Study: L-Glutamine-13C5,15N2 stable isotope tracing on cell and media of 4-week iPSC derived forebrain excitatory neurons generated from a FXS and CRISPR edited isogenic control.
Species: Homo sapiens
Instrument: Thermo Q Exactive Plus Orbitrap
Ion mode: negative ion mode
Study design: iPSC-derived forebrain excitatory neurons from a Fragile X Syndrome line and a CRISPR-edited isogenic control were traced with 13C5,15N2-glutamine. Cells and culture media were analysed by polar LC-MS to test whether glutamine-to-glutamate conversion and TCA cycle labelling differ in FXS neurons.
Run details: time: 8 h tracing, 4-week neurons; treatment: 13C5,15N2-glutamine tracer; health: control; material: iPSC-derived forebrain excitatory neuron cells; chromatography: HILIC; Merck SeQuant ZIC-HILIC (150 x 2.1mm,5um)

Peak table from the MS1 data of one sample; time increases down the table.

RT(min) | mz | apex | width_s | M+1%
15.07 | 201.041 | 1.1e5 | 43 | -
15.07 | 211.062 | 1.1e5 | 13 | -
15.07 | 171.030 | 1.1e5 | 26 | -
15.07 | 165.030 | 1.1e5 | 9 | -
15.07 | 240.100 | 1.1e5 | 4 | -
15.07 | 108.032 | 1.1e5 | 12 | -
15.07 | 223.083 | 1.0e5 | 10 | -
15.07 | 233.068 | 1.0e5 | 10 | -
15.07 | 254.105 | 1.0e5 | 21 | -
15.07 | 143.045 | 9.9e4 | 14 | -
15.07 | 249.090 | 9.8e4 | 10 | -
15.07 | 85.003 | 9.7e4 | 10 | -
15.07 | 190.081 | 9.6e4 | 51 | -
15.07 | 238.073 | 9.5e4 | 21 | -
15.07 | 208.072 | 9.4e4 | 12 | -
15.07 | 219.052 | 9.4e4 | 9 | -
15.07 | 228.053 | 9.2e4 | 7 | -
15.09 | 151.070 | 9.4e4 | 17 | -
15.09 | 131.060 | 9.1e4 | 19 | -
15.09 | 199.098 | 9.0e4 | 10 | -
15.12 | 328.926 | 1.7e5 | 109 | -
15.12 | 140.965 | 1.5e5 | 158 | -
15.12 | 168.077 | 1.2e5 | 106 | -
15.12 | 156.942 | 1.2e5 | 106 | -
15.12 | 269.080 | 9.1e4 | 6 | -
15.14 | 134.046 | 3.8e5 | 32 | -
15.14 | 204.052 | 1.4e5 | 22 | -
15.14 | 250.948 | 1.2e5 | 104 | -
15.14 | 158.126 | 1.1e5 | 59 | -
15.14 | 204.078 | 1.1e5 | 7 | -
15.16 | 180.957 | 2.8e5 | 184 | -
15.16 | 195.052 | 1.1e5 | 49 | -
15.16 | 233.104 | 9.9e4 | 6 | -
15.19 | 406.903 | 1.6e5 | 178 | -
15.24 | 133.013 | 1.1e5 | 52 | -
15.26 | 185.118 | 1.1e5 | 62 | -
15.28 | 143.035 | 1.1e5 | 12 | -
15.41 | 174.954 | 9.1e4 | 49 | -
15.45 | 76.987 | 9.0e4 | 10 | -
15.48 | 117.020 | 2.5e5 | 25 | -
15.48 | 109.003 | 8.9e4 | 10 | -
15.55 | 143.035 | 9.1e4 | 6 | -
15.67 | 134.046 | 3.0e5 | 7 | -
15.67 | 76.987 | 1.4e5 | 9 | -
15.67 | 218.104 | 1.0e5 | 10 | -
15.67 | 119.035 | 9.6e4 | 22 | -
15.82 | 117.020 | 3.3e5 | 16 | -
15.82 | 143.035 | 1.5e5 | 9 | -
15.82 | 125.023 | 1.2e5 | 240 | -
15.91 | 118.050 | 9.3e4 | 59 | -
15.96 | 117.020 | 2.9e5 | 10 | -
15.99 | 134.046 | 3.5e5 | 20 | -
15.99 | 158.081 | 9.1e4 | 19 | -
16.01 | 251.105 | 9.4e4 | 17 | -
16.03 | 136.014 | 1.2e5 | 16 | -
16.03 | 190.081 | 1.1e5 | 10 | -
16.03 | 192.088 | 1.0e5 | 14 | -
16.06 | 152.082 | 1.2e5 | 14 | -
16.08 | 246.930 | 1.8e5 | 175 | -
16.09 | 257.079 | 1.0e5 | 14 | -
16.11 | 257.116 | 1.2e5 | 17 | -
16.11 | 227.105 | 1.2e5 | 16 | -
16.11 | 234.100 | 1.2e5 | 16 | -
16.11 | 121.059 | 1.2e5 | 16 | -
16.11 | 283.095 | 1.0e5 | 14 | -
16.11 | 115.058 | 9.1e4 | 9 | -
16.11 | 258.100 | 1.3e5 | 16 | -
16.13 | 120.019 | 5.7e5 | 16 | -
16.13 | 76.987 | 5.4e5 | 7 | -
16.13 | 135.030 | 4.7e5 | 17 | -
16.13 | 147.030 | 4.5e5 | 16 | -
16.13 | 176.046 | 4.3e5 | 17 | -
16.13 | 185.083 | 3.8e5 | 17 | -
16.13 | 199.062 | 3.8e5 | 19 | -
16.13 | 118.004 | 3.5e5 | 13 | -
16.13 | 104.024 | 3.1e5 | 12 | -
16.13 | 213.089 | 3.0e5 | 19 | -
16.13 | 232.084 | 3.0e5 | 16 | -
16.13 | 185.046 | 2.7e5 | 17 | -
16.13 | 219.088 | 2.6e5 | 17 | -
16.13 | 169.051 | 2.6e5 | 19 | -
16.13 | 229.084 | 2.6e5 | 16 | 3
16.13 | 146.046 | 2.5e5 | 14 | -
16.13 | 230.068 | 2.4e5 | 16 | -
16.13 | 115.014 | 2.3e5 | 12 | -
16.13 | 97.003 | 2.3e5 | 13 | -
16.13 | 123.030 | 2.3e5 | 12 | -
16.13 | 153.030 | 2.2e5 | 17 | -
16.13 | 212.057 | 2.1e5 | 14 | -
16.13 | 215.093 | 2.1e5 | 17 | -
16.13 | 143.035 | 2.0e5 | 16 | -
16.13 | 115.029 | 2.0e5 | 19 | -
16.13 | 174.041 | 1.9e5 | 16 | -
16.13 | 170.046 | 1.9e5 | 17 | -
16.13 | 73.016 | 1.9e5 | 12 | -
16.13 | 124.014 | 1.8e5 | 7 | -
16.13 | 188.046 | 1.7e5 | 16 | -
16.13 | 188.093 | 1.7e5 | 17 | -
16.13 | 215.068 | 1.7e5 | 17 | -
16.13 | 271.095 | 1.5e5 | 10 | -
16.13 | 207.052 | 1.5e5 | 14 | -
16.13 | 259.095 | 1.5e5 | 16 | -
16.13 | 188.082 | 1.5e5 | 16 | -
16.13 | 242.068 | 1.4e5 | 14 | -
16.13 | 224.094 | 1.4e5 | 16 | -
16.13 | 141.020 | 1.3e5 | 14 | -
16.13 | 187.073 | 1.3e5 | 16 | -
16.13 | 239.069 | 1.3e5 | 7 | -
16.13 | 204.052 | 1.3e5 | 16 | -
16.13 | 132.031 | 1.3e5 | 14 | -
16.13 | 262.095 | 1.3e5 | 9 | -
16.13 | 285.111 | 1.2e5 | 16 | -
16.13 | 268.096 | 1.1e5 | 16 | -
16.13 | 248.079 | 1.1e5 | 13 | -
16.13 | 264.101 | 1.0e5 | 13 | -
16.13 | 198.041 | 9.8e4 | 9 | -
16.13 | 196.072 | 9.8e4 | 17 | -
16.13 | 147.019 | 9.7e4 | 9 | -
16.13 | 244.120 | 9.2e4 | 8 | -
16.15 | 94.003 | 8.2e5 | 9 | -
16.15 | 177.077 | 7.6e5 | 17 | -
16.15 | 172.062 | 7.4e5 | 17 | -
16.15 | 150.030 | 6.8e5 | 17 | -
16.15 | 166.061 | 6.6e5 | 17 | -
16.15 | 139.050 | 6.5e5 | 17 | -
16.15 | 123.019 | 6.4e5 | 16 | -
16.15 | 198.078 | 6.3e5 | 19 | -
16.15 | 138.030 | 6.2e5 | 14 | -
16.15 | 140.045 | 6.1e5 | 16 | -
16.15 | 216.089 | 6.0e5 | 17 | -
16.15 | 117.020 | 5.8e5 | 12 | -
16.15 | 173.082 | 5.6e5 | 17 | -
16.15 | 201.078 | 5.5e5 | 17 | -
16.15 | 214.073 | 5.5e5 | 19 | -
16.15 | 178.061 | 5.5e5 | 17 | -
16.15 | 191.057 | 5.5e5 | 17 | -
16.15 | 179.057 | 5.4e5 | 16 | -
16.15 | 184.062 | 5.1e5 | 17 | -
16.15 | 193.072 | 4.8e5 | 16 | -
16.15 | 158.046 | 4.6e5 | 17 | -
16.15 | 188.057 | 4.6e5 | 17 | -
16.15 | 174.066 | 4.5e5 | 17 | -
16.15 | 135.019 | 4.2e5 | 16 | -
16.15 | 132.019 | 4.2e5 | 13 | -
16.15 | 134.046 | 4.0e5 | 17 | -
16.15 | 137.046 | 3.9e5 | 14 | -
16.15 | 151.061 | 3.7e5 | 17 | -
16.15 | 96.055 | 3.6e5 | 17 | -
16.15 | 89.013 | 3.6e5 | 17 | -
16.15 | 200.057 | 3.6e5 | 17 | -
16.15 | 161.082 | 3.5e5 | 17 | -
16.15 | 159.030 | 3.4e5 | 17 | -
16.15 | 191.093 | 3.4e5 | 17 | -
16.15 | 203.057 | 3.4e5 | 19 | -
16.15 | 162.030 | 3.2e5 | 14 | -
16.15 | 160.062 | 3.2e5 | 20 | -
16.15 | 133.059 | 3.2e5 | 17 | -
16.15 | 76.003 | 3.2e5 | 16 | -
16.15 | 174.078 | 3.1e5 | 17 | -
16.15 | 203.093 | 3.1e5 | 17 | -
16.15 | 217.073 | 3.0e5 | 17 | -
16.15 | 200.094 | 3.0e5 | 17 | -
16.15 | 177.041 | 3.0e5 | 17 | -
16.15 | 165.077 | 3.0e5 | 19 | -
16.15 | 218.068 | 3.0e5 | 17 | -
16.15 | 189.041 | 2.9e5 | 14 | -
16.15 | 183.067 | 2.9e5 | 19 | -
16.15 | 176.057 | 2.7e5 | 17 | -
16.15 | 142.040 | 2.7e5 | 17 | -
16.15 | 162.078 | 2.7e5 | 19 | -
16.15 | 207.088 | 2.6e5 | 17 | -
16.15 | 79.029 | 2.6e5 | 12 | -
16.15 | 180.077 | 2.6e5 | 17 | -
16.15 | 109.003 | 2.6e5 | 9 | -
16.15 | 212.094 | 2.6e5 | 17 | -
16.15 | 243.100 | 2.5e5 | 16 | -
16.15 | 156.056 | 2.5e5 | 19 | -
16.15 | 155.035 | 2.3e5 | 17 | -
16.15 | 211.073 | 2.3e5 | 16 | -
16.15 | 117.045 | 2.3e5 | 14 | -
16.15 | 180.041 | 2.3e5 | 14 | -
16.15 | 168.041 | 2.3e5 | 17 | -
16.15 | 84.019 | 2.2e5 | 19 | -
16.15 | 199.073 | 2.2e5 | 17 | -
16.15 | 126.019 | 2.2e5 | 16 | -
16.15 | 144.019 | 2.1e5 | 17 | -
16.15 | 194.056 | 2.0e5 | 17 | -
16.15 | 213.078 | 1.9e5 | 17 | -
16.15 | 182.047 | 1.9e5 | 16 | -
16.15 | 215.057 | 1.9e5 | 17 | -
16.15 | 119.035 | 1.9e5 | 16 | -
16.15 | 72.992 | 1.8e5 | 14 | -
16.15 | 139.014 | 1.8e5 | 10 | -
16.15 | 218.104 | 1.8e5 | 19 | -
16.15 | 221.068 | 1.7e5 | 10 | -
16.15 | 164.057 | 1.7e5 | 16 | -
16.15 | 206.068 | 1.7e5 | 16 | -
16.15 | 121.003 | 1.7e5 | 14 | -
16.15 | 239.105 | 1.7e5 | 16 | -
16.15 | 267.100 | 1.6e5 | 16 | -
16.15 | 168.077 | 1.6e5 | 10 | -
16.15 | 167.045 | 1.5e5 | 16 | -
16.15 | 192.041 | 1.5e5 | 13 | -
16.15 | 149.082 | 1.5e5 | 16 | -
16.15 | 112.003 | 1.4e5 | 9 | -
16.15 | 143.045 | 1.4e5 | 13 | -
16.15 | 209.068 | 1.4e5 | 17 | -
16.15 | 174.030 | 1.3e5 | 19 | -
16.15 | 92.013 | 1.3e5 | 13 | -
16.15 | 96.019 | 1.2e5 | 13 | -
16.15 | 256.084 | 1.2e5 | 18 | -
16.15 | 195.052 | 1.2e5 | 17 | -
16.15 | 151.070 | 1.2e5 | 7 | -
16.15 | 206.057 | 1.1e5 | 17 | -
16.15 | 161.035 | 1.1e5 | 9 | -
16.15 | 201.041 | 1.1e5 | 17 | -
16.15 | 123.066 | 1.0e5 | 19 | -
16.15 | 204.077 | 1.0e5 | 17 | -
16.15 | 195.088 | 1.0e5 | 12 | -
16.15 | 214.109 | 9.1e4 | 7 | -
16.15 | 228.052 | 9.0e4 | 7 | -
16.16 | 225.089 | 2.6e5 | 17 | 4
16.16 | 230.105 | 2.4e5 | 16 | -
16.16 | 281.116 | 9.0e4 | 16 | -
16.18 | 158.035 | 4.5e5 | 19 | -
16.18 | 228.089 | 4.1e5 | 16 | -
16.18 | 172.051 | 3.6e5 | 19 | -
16.18 | 255.100 | 3.0e5 | 16 | -
16.18 | 241.084 | 2.8e5 | 16 | -
16.18 | 220.084 | 2.4e5 | 14 | -
16.18 | 244.084 | 2.4e5 | 16 | -
16.18 | 246.100 | 2.1e5 | 13 | -
16.18 | 253.085 | 2.0e5 | 16 | 6
16.18 | 156.041 | 1.7e5 | 13 | -
16.18 | 231.089 | 1.7e5 | 16 | -
16.18 | 269.116 | 1.5e5 | 16 | -
16.18 | 231.100 | 1.5e5 | 7 | -
16.18 | 227.068 | 1.4e5 | 14 | -
16.18 | 223.074 | 1.4e5 | 10 | -
16.18 | 235.084 | 1.4e5 | 7 | -
16.18 | 229.073 | 1.2e5 | 17 | -
16.18 | 282.111 | 1.1e5 | 16 | -
16.18 | 254.105 | 1.1e5 | 16 | -
16.18 | 245.079 | 1.1e5 | 11 | -
16.18 | 233.068 | 1.1e5 | 14 | -
16.18 | 151.025 | 1.1e5 | 6 | -
16.18 | 238.073 | 1.0e5 | 17 | -
16.18 | 310.878 | 9.7e4 | 22 | -
16.18 | 252.100 | 9.3e4 | 18 | -
16.27 | 244.906 | 1.3e5 | 42 | -
16.27 | 178.933 | 1.1e5 | 101 | -
16.30 | 286.923 | 1.3e5 | 44 | -
16.32 | 228.089 | 5.5e5 | 6 | 12
16.32 | 76.987 | 5.0e5 | 7 | -
16.32 | 232.084 | 3.3e5 | 6 | -
16.32 | 226.073 | 3.2e5 | 6 | -
16.32 | 225.089 | 3.1e5 | 6 | -
16.32 | 243.100 | 3.0e5 | 6 | -
16.32 | 230.105 | 2.7e5 | 6 | -
16.32 | 229.084 | 2.5e5 | 6 | -
16.32 | 242.105 | 2.5e5 | 6 | -
16.32 | 244.084 | 2.4e5 | 6 | -
16.32 | 230.068 | 2.3e5 | 6 | -
16.32 | 240.089 | 2.3e5 | 6 | -
16.32 | 231.089 | 2.1e5 | 5 | -
16.32 | 267.100 | 2.1e5 | 6 | -
16.32 | 246.100 | 2.0e5 | 6 | -
16.32 | 227.105 | 1.9e5 | 5 | -
16.32 | 227.068 | 1.9e5 | 5 | -
16.32 | 220.084 | 1.9e5 | 6 | -
16.32 | 253.085 | 1.8e5 | 6 | -
16.32 | 229.073 | 1.8e5 | 6 | -
16.32 | 271.095 | 1.8e5 | 6 | -
16.32 | 239.105 | 1.8e5 | 6 | 4
16.32 | 273.111 | 1.6e5 | 5 | -
16.32 | 256.084 | 1.6e5 | 6 | -
16.32 | 197.057 | 1.5e5 | 6 | -
16.32 | 234.100 | 1.5e5 | 6 | -
16.32 | 107.060 | 1.4e5 | 9 | -
16.32 | 239.069 | 1.4e5 | 6 | -
16.32 | 285.111 | 1.4e5 | 6 | -
16.32 | 223.074 | 1.3e5 | 6 | -
16.32 | 221.068 | 1.3e5 | 6 | -
16.32 | 243.089 | 1.2e5 | 3 | -
16.32 | 223.083 | 1.2e5 | 7 | -
16.32 | 294.111 | 1.2e5 | 6 | -
16.32 | 235.084 | 1.2e5 | 6 | -
16.32 | 283.095 | 1.1e5 | 10 | -
16.32 | 225.078 | 1.0e5 | 4 | -
16.32 | 270.111 | 1.0e5 | 4 | -
16.32 | 296.127 | 1.0e5 | 7 | -
16.32 | 281.116 | 9.9e4 | 9 | -
16.32 | 227.094 | 9.8e4 | 7 | -
16.32 | 222.078 | 9.7e4 | 10 | -
16.32 | 260.079 | 9.6e4 | 7 | -
16.32 | 270.100 | 9.5e4 | 7 | -
16.32 | 250.095 | 9.4e4 | 6 | -
16.32 | 240.100 | 9.0e4 | 7 | -
16.32 | 249.090 | 8.9e4 | 4 | -
16.33 | 255.100 | 2.6e5 | 6 | 5
16.33 | 258.100 | 1.4e5 | 6 | -
16.33 | 257.116 | 1.4e5 | 9 | -
16.33 | 242.068 | 1.1e5 | 9 | -
16.33 | 238.073 | 1.1e5 | 6 | 9
16.35 | 117.020 | 5.6e5 | 6 | -
16.35 | 143.035 | 2.9e5 | 7 | -
16.35 | 241.084 | 2.8e5 | 6 | 4
16.35 | 155.035 | 2.3e5 | 6 | -
16.35 | 194.056 | 2.3e5 | 7 | -
16.35 | 215.068 | 1.8e5 | 6 | -
16.35 | 187.073 | 1.5e5 | 4 | -
16.35 | 197.083 | 1.5e5 | 6 | -
16.35 | 269.116 | 1.5e5 | 6 | -
16.35 | 181.051 | 1.4e5 | 6 | -
16.35 | 245.079 | 1.3e5 | 6 | -
16.35 | 190.081 | 1.2e5 | 7 | -
16.35 | 141.020 | 1.1e5 | 10 | -
16.35 | 119.043 | 1.1e5 | 10 | -
16.35 | 254.105 | 1.0e5 | 7 | -
16.35 | 148.070 | 9.0e4 | 6 | -
16.35 | 208.072 | 8.9e4 | 10 | -
16.37 | 251.105 | 1.1e5 | 9 | -
16.44 | 117.020 | 4.3e5 | 6 | -
